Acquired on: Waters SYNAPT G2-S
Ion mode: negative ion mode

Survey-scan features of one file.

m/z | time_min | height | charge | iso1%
586.282 | 3.60 | 2.6e3 | 1 | 34
578.223 | 3.60 | 1.1e3 | - | -
504.229 | 3.60 | 1.0e3 | - | -
519.123 | 3.60 | 9.9e2 | - | -
190.054 | 3.61 | 3.9e3 | - | -
565.128 | 3.61 | 2.8e3 | 1 | 33
450.199 | 3.61 | 1.5e3 | - | -
698.381 | 3.61 | 1.4e3 | - | -
148.044 | 3.61 | 9.2e2 | - | -
416.125 | 3.63 | 4.2e3 | 1 | 20
290.187 | 3.63 | 2.2e3 | - | -
396.063 | 3.63 | 1.8e3 | - | -
791.198 | 3.63 | 1.6e3 | - | -
301.151 | 3.63 | 1.4e3 | - | -
389.203 | 3.63 | 1.3e3 | - | -
517.261 | 3.63 | 1.2e3 | 1 | 37
559.110 | 3.63 | 9.8e2 | - | -
451.135 | 3.65 | 6.7e3 | 1 | 23
507.182 | 3.65 | 6.3e3 | 1 | 29
497.140 | 3.65 | 5.3e3 | 1 | 28
723.211 | 3.65 | 4.1e3 | 1 | 43
1107.363 | 3.65 | 3.9e3 | - | -
261.041 | 3.65 | 3.2e3 | - | -
74.025 | 3.65 | 3.2e3 | - | -
649.207 | 3.65 | 3.0e3 | - | -
384.153 | 3.65 | 2.9e3 | 1 | 25
733.253 | 3.65 | 2.6e3 | 1 | 35
665.179 | 3.65 | 2.5e3 | - | -
258.146 | 3.65 | 2.3e3 | - | -
875.278 | 3.65 | 2.3e3 | - | -
345.178 | 3.65 | 2.2e3 | 1 | 19
446.135 | 3.65 | 2.1e3 | - | -
491.123 | 3.65 | 2.0e3 | - | -
445.123 | 3.65 | 1.9e3 | - | -
186.056 | 3.65 | 1.8e3 | - | -
469.277 | 3.65 | 1.8e3 | - | -
949.282 | 3.65 | 1.8e3 | 1 | 65
272.161 | 3.65 | 1.7e3 | - | -
375.187 | 3.65 | 1.5e3 | - | -
402.199 | 3.65 | 1.5e3 | - | -
457.277 | 3.65 | 1.4e3 | - | -
288.156 | 3.65 | 1.4e3 | - | -
400.219 | 3.65 | 1.3e3 | - | -
487.112 | 3.65 | 1.3e3 | - | -
357.177 | 3.65 | 1.2e3 | - | -
130.066 | 3.65 | 1.2e3 | - | -
263.038 | 3.65 | 1.2e3 | - | -
677.207 | 3.65 | 1.0e3 | - | -
444.209 | 3.65 | 9.5e2 | - | -
717.195 | 3.65 | 8.9e2 | - | -
714.377 | 3.67 | 5.2e3 | 1 | 37
442.266 | 3.67 | 2.8e3 | 1 | 30
221.093 | 3.67 | 2.2e3 | - | -
571.275 | 3.67 | 1.3e3 | - | -
331.162 | 3.67 | 1.2e3 | - | -
508.206 | 3.69 | 1.1e3 | - | -
197.130 | 3.69 | 1.1e3 | - | -
805.325 | 3.69 | 9.2e2 | - | -
603.261 | 3.71 | 4.1e3 | - | -
158.082 | 3.71 | 3.2e3 | - | -
412.219 | 3.71 | 2.6e3 | 1 | 25
330.166 | 3.71 | 2.6e3 | 1 | 24
470.243 | 3.73 | 1.5e3 | - | -
410.155 | 3.73 | 1.1e3 | - | -
515.294 | 3.75 | 1.1e3 | - | -
440.215 | 3.76 | 3.8e3 | 1 | 26
126.002 | 3.76 | 2.4e3 | - | -
237.979 | 3.76 | 2.2e3 | - | -
558.324 | 3.76 | 2.2e3 | 1 | 37
169.992 | 3.76 | 1.8e3 | - | -
298.141 | 3.76 | 1.6e3 | - | -
514.298 | 3.76 | 1.4e3 | - | -
243.880 | 3.76 | 1.0e3 | - | -
415.183 | 3.76 | 8.6e2 | - | -
570.288 | 3.78 | 6.3e3 | 1 | 27
343.162 | 3.78 | 1.4e3 | - | -
309.145 | 3.78 | 1.2e3 | - | -
527.211 | 3.80 | 2.4e3 | - | -
201.125 | 3.80 | 2.0e3 | - | -
614.313 | 3.80 | 1.2e3 | 1 | 52
395.154 | 3.80 | 1.0e3 | - | -
457.240 | 3.82 | 2.4e3 | - | -
601.294 | 3.82 | 1.4e3 | 1 | 50
527.292 | 3.82 | 1.3e3 | - | -
431.214 | 3.82 | 9.2e2 | - | -
635.275 | 3.83 | 1.7e3 | - | -
499.251 | 3.83 | 1.2e3 | - | -
613.292 | 3.83 | 1.0e3 | - | -
430.230 | 3.85 | 2.4e3 | 1 | 31
190.051 | 3.85 | 2.3e3 | - | -
417.086 | 3.85 | 2.1e3 | - | -
130.088 | 3.85 | 1.4e3 | - | -
485.073 | 3.85 | 1.1e3 | - | -
313.049 | 3.85 | 8.5e2 | - | -
486.235 | 3.85 | 8.4e2 | - | -
241.119 | 3.88 | 7.4e3 | 1 | 16
349.099 | 3.88 | 6.5e3 | 1 | 18
585.210 | 3.88 | 2.7e3 | 1 | 27
563.229 | 3.88 | 2.4e3 | - | -
315.167 | 3.88 | 1.7e3 | - | -
